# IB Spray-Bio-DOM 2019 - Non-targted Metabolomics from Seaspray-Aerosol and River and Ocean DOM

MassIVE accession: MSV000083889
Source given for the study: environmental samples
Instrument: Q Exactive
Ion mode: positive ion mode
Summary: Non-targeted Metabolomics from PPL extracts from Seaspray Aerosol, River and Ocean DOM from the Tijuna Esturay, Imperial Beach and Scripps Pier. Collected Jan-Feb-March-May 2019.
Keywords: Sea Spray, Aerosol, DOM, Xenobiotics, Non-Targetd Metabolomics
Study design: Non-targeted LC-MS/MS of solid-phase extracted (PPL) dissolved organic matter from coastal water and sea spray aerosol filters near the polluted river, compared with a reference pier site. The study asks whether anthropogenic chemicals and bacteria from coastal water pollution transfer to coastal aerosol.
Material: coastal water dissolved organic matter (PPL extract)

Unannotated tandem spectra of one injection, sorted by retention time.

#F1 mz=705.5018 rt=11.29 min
m/z 85.1023;20, 100.1125;3, 251.0474;3, 327.0787;98, 453.2199;51, 579.3609;63, 705.4971;100

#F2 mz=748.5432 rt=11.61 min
m/z 85.1015;12, 251.0478;2, 327.0787;56, 453.2197;36, 579.3608;39, 705.5019;100

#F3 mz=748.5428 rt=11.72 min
m/z 85.1014;11, 104.1072;2, 327.0786;52, 453.2195;33, 579.3607;36, 705.5015;100

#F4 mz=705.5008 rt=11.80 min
m/z 85.1014;21, 251.0472;3, 327.0785;100, 453.2195;52, 579.3606;63, 705.4971;98

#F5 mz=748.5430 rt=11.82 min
m/z 85.1014;12, 104.1071;2, 327.0785;56, 453.2195;32, 579.3607;38, 705.5014;100

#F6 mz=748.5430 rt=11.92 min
m/z 85.1014;11, 327.0786;58, 453.2195;38, 579.3610;42, 705.5016;100

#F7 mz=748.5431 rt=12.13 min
m/z 85.1014;14, 327.0787;67, 453.2198;38, 579.3608;42, 705.5018;100

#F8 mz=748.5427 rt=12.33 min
m/z 85.1014;12, 327.0786;56, 453.2194;30, 579.3608;34, 705.5014;100

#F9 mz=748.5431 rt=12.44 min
m/z 85.1014;11, 327.0785;59, 453.2195;35, 579.3602;39, 705.5015;100

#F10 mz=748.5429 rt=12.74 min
m/z 85.1014;10, 327.0785;55, 453.2195;31, 579.3608;37, 705.5014;100

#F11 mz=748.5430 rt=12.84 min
m/z 85.1014;12, 327.0784;59, 453.2195;32, 579.3606;38, 705.5013;100

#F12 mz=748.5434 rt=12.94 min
m/z 85.1014;11, 313.2742;2, 327.0785;56, 453.2194;30, 551.4964;3, 579.3604;36, 705.5015;100

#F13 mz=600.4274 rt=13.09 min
m/z 90.9769;14, 104.9619;12, 226.9523;12, 280.2244;30, 325.1811;14, 342.2080;25, 360.2186;33, 384.2190;22, 582.4146;53, 600.4269;100

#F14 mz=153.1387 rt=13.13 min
m/z 89.0020;100, 98.0074;31, 100.0143;11, 101.0111;23, 111.9684;12, 112.0180;82, 117.9595;29, 135.9702;18, 140.9755;11, 153.1387;20

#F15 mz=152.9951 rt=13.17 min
m/z 88.0044;13, 88.9525;12, 89.0021;100, 98.0074;36, 100.0145;19, 111.9685;61, 112.0180;62, 117.9596;24, 129.9791;28, 135.9702;15

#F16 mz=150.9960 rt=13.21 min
m/z 77.9990;27, 87.0042;100, 96.0093;3, 99.0137;3, 110.0201;33, 113.9637;61, 131.9743;31

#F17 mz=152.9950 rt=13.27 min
m/z 88.0044;13, 88.9526;20, 89.0021;100, 98.0074;56, 100.0145;20, 111.9685;92, 112.0180;48, 117.9596;26, 129.9791;40, 135.9703;17
